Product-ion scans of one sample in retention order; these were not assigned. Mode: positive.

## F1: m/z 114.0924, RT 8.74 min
113.6492[18.4]
114.0586[19.0]
114.0909[100.0]

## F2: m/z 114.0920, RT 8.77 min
114.0914[100.0]

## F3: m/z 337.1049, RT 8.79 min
202.1541[19.0]
294.3216[13.7]
319.2245[16.3]
322.0166[19.6]
335.1342[14.4]
335.1838[20.3]
335.2217[7.2]
335.2691[8.5]
337.1050[100.0]

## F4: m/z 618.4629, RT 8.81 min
101.0960[14.4]
115.0755[12.9]
115.1122[60.9]
116.1136[5.2]
117.0919[82.9]
118.0940[8.9]
157.1226[5.0]
159.1370[9.8]
173.1537[73.4]
174.1555[10.2]
175.1338[100.0]
176.1373[9.3]
231.1964[15.2]
232.2007[5.7]
233.1758[38.3]
234.1788[4.4]
291.2171[20.8]
292.2207[5.6]
349.2613[12.7]
407.3033[9.6]
408.3082[5.0]
425.3087[4.5]

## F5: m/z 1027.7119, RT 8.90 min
165.1559[14.3]
205.1141[17.0]
251.1235[19.7]
255.2301[15.0]
271.1530[18.4]
291.2231[25.9]
347.1942[16.3]
363.2503[15.0]
364.1922[17.0]
365.1368[100.0]
365.1924[14.3]
369.3103[21.8]
405.2106[15.0]
477.0301[15.6]
477.1475[15.0]
640.4535[17.7]
685.4326[33.3]
686.6310[18.4]
784.6557[15.0]
881.3260[19.7]
1020.1442[18.4]
1025.6780[21.1]

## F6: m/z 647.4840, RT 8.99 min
101.0949[9.8]
115.0745[17.0]
115.1111[64.9]
116.1147[7.6]
117.0907[100.0]
118.0933[11.9]
135.1017[6.4]
157.1205[5.6]
159.1374[6.2]
173.1527[87.9]
174.1543[8.8]
175.1317[83.0]
176.1348[6.2]
231.1639[5.1]
231.1926[19.9]
233.1738[46.9]
234.1790[7.3]
291.2137[28.0]
349.2556[8.4]
407.2979[8.9]
425.3111[4.8]
465.3359[5.4]

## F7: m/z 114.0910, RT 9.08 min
113.0739[11.8]
114.0608[14.7]
114.0919[100.0]

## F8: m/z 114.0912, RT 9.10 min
96.0770[13.7]
114.0900[100.0]

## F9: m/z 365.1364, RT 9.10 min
117.0859[15.5]
124.0897[7.8]
163.0949[8.6]
225.2481[11.2]
345.0371[9.9]
351.2461[11.2]
363.2569[12.1]
365.1317[100.0]

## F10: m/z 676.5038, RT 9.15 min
97.0654[4.0]
99.0789[9.9]
101.0962[7.4]
115.0733[9.5]
115.1110[78.2]
116.1148[4.8]
117.0903[100.0]
118.0939[9.4]
157.1256[4.6]
173.1534[71.4]
174.1537[6.5]
175.1320[67.6]
231.1939[17.0]
233.1727[35.5]
234.1791[8.6]
289.2375[4.6]
291.2136[14.8]
295.2580[5.0]
337.1004[4.2]
349.2552[7.2]
407.2944[8.7]
465.3466[4.0]

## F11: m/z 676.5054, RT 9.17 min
99.0798[5.6]
101.0963[12.1]
115.0739[10.8]
115.1111[67.4]
116.1144[5.3]
117.0905[87.1]
118.0935[6.3]
135.1017[6.5]
173.1198[4.3]
173.1290[4.8]
173.1530[100.0]
174.1543[7.2]
175.1320[64.2]
176.1355[6.5]
231.1942[19.5]
233.1733[40.7]
234.1783[8.9]
289.2357[4.6]
291.2155[15.0]
349.2571[12.2]
350.2613[5.1]
407.2953[12.0]

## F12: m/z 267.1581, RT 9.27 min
145.0983[19.9]
162.0945[12.6]
166.0971[15.9]
168.0844[12.6]
207.0958[15.2]
210.1188[26.5]
249.1453[17.9]
265.1202[13.2]
267.1553[100.0]

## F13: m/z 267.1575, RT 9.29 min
140.1139[20.6]
149.0980[23.4]
173.1122[11.3]
214.1651[15.6]
218.1940[15.6]
231.1355[15.6]
248.1659[16.3]
249.1111[13.5]
249.1415[32.6]
249.2086[12.8]
265.1407[19.9]
267.1543[100.0]

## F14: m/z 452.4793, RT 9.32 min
256.2686[11.5]
257.2642[7.2]
270.3109[10.4]
283.0937[9.0]
312.3192[6.8]
313.3301[7.5]
316.2699[6.1]
326.3397[10.0]
407.0318[6.8]
449.1461[4.3]
450.3539[3.9]
450.4215[8.6]
452.4823[100.0]

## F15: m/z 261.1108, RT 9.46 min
153.9394[16.3]
207.1734[14.2]
209.1531[17.7]
217.1424[11.3]
221.1103[14.2]
225.1440[21.3]
227.1205[24.1]
243.1579[20.6]
246.1468[17.0]
258.9922[8.5]
261.1071[100.0]

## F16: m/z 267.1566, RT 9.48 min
209.1157[11.3]
248.1066[11.8]
249.1523[14.4]
250.9946[10.3]
265.1011[9.7]
267.1550[100.0]

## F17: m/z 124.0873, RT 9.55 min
123.0871[14.6]
123.1247[12.9]
124.0849[100.0]
124.1189[21.1]

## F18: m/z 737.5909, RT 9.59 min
99.0799[11.8]
115.0760[8.8]
115.1114[35.0]
117.0906[54.0]
173.1525[62.7]
174.1533[12.4]
175.1310[61.9]
191.1599[10.0]
231.1959[29.7]
233.1729[17.7]
234.1728[10.6]
291.2156[8.6]
292.2245[9.0]
298.7414[7.7]
350.2589[9.6]
407.2994[8.4]
408.3112[10.4]
465.3387[7.9]
483.3631[9.6]
716.7311[8.4]
734.6372[11.6]
737.5881[100.0]

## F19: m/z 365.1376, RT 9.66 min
101.0694[8.9]
115.9598[10.7]
186.9895[13.9]
243.0947[7.1]
307.1504[7.5]
319.1850[8.2]
319.2810[6.8]
321.2055[10.0]
323.1644[7.1]
347.3134[8.2]
349.2386[5.0]
359.4385[9.3]
363.2278[8.9]
365.1363[100.0]

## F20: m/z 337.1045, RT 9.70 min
180.1473[4.0]
254.1282[4.8]
299.1996[3.1]
319.1851[6.4]
319.2918[7.9]
321.2413[4.6]
335.2084[7.9]
337.1030[100.0]

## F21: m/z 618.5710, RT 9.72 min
241.2150[17.0]
255.2317[100.0]
256.2298[29.7]
256.2565[13.7]
262.2526[12.3]
269.2489[12.7]
270.2592[14.6]
282.2707[9.9]
283.2034[13.2]
283.2620[93.4]
284.2650[18.9]
287.2612[11.3]
307.1295[10.4]
329.2936[11.3]
337.1201[13.2]
387.2976[10.4]
411.2867[14.1]
493.7236[9.0]
517.8489[12.7]
601.5497[20.8]
616.5757[10.9]
618.5688[31.1]

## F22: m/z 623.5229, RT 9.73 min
118.0927[11.5]
195.1205[6.2]
206.8414[2.1]
264.2721[12.8]
405.3191[9.0]
446.3282[9.4]
558.0077[5.9]
604.4741[7.6]
620.3527[6.6]
620.5660[5.9]
621.4445[6.6]
623.5179[100.0]

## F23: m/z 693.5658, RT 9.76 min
176.1312[6.7]
189.0075[9.7]
233.1570[9.3]
308.0936[6.7]
331.2045[10.0]
340.2060[8.9]
358.8311[11.5]
414.2850[7.8]
415.3111[6.7]
437.2660[12.6]
438.2743[10.0]
467.8019[8.2]
476.3431[7.1]
511.2718[7.1]
523.5977[6.7]
621.3949[8.6]
670.9662[9.3]
689.9844[10.0]
690.5704[9.3]
691.4603[6.7]
691.5755[7.1]
693.5618[100.0]

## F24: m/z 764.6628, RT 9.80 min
101.0972[18.1]
115.1108[19.6]
116.1137[19.6]
117.0910[100.0]
135.0874[12.1]
139.1166[11.7]
143.1456[12.5]
173.1532[70.9]
175.1325[47.2]
231.1962[23.4]
232.2093[15.5]
233.1741[23.4]
255.2294[57.0]
269.2475[27.5]
289.2379[13.6]
291.2134[21.1]
297.2841[16.2]
349.2546[14.3]
495.5665[11.7]
641.4562[12.1]
761.8698[16.2]
764.6663[24.1]

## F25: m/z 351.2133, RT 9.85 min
299.2722[10.5]
332.1877[15.3]
349.1974[37.9]
349.2650[16.9]
351.2115[100.0]

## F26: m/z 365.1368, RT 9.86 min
99.1190[6.7]
174.0916[8.5]
195.8641[5.6]
196.8604[5.1]
205.8689[7.2]
221.0813[4.0]
233.0812[6.1]
243.0950[4.5]
262.0465[8.0]
265.1504[8.5]
278.1042[6.4]
315.1953[6.4]
325.1404[5.3]
347.3287[13.6]
349.1981[6.4]
363.0879[5.9]
363.1562[5.6]
363.2183[6.1]
365.1366[100.0]

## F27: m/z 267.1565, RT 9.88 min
98.0690[13.5]
205.1638[25.3]
231.0577[6.7]
248.9958[11.8]
249.1561[13.5]
250.1473[9.0]
267.1541[100.0]

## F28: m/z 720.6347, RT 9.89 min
87.0421[11.6]
117.0908[10.2]
159.1372[8.5]
255.2329[96.2]
256.2300[26.3]
269.2070[8.9]
269.2466[100.0]
270.2497[22.2]
271.2196[10.2]
271.2492[13.0]
272.2669[13.0]
283.2635[33.8]
297.2726[9.6]
298.2878[7.8]
388.2941[13.3]
522.6007[9.6]
524.3412[11.6]
573.4019[9.2]
667.8032[18.4]
667.9319[9.2]
718.8108[9.6]
720.6312[87.7]

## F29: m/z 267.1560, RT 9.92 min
90.9743[13.8]
119.0882[22.9]
140.0579[13.8]
159.9271[3.2]
169.1375[16.0]
201.8456[3.2]
238.1310[12.2]
249.1373[9.0]
267.1557[100.0]

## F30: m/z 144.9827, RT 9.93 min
102.0570[19.8]
103.9488[12.1]
105.9502[17.2]
121.9666[100.0]
123.9639[21.6]
131.9648[19.0]
144.9811[81.1]

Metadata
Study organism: Homo sapiens
Mass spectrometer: maXis
Study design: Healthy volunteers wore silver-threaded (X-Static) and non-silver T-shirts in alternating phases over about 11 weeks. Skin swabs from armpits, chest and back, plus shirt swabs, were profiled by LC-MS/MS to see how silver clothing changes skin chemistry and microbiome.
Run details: material: shirt swab; method: reverse phase C18, positive ESI, Maxis Impact II; time: Week 11
Dataset: Lululemon clothes study
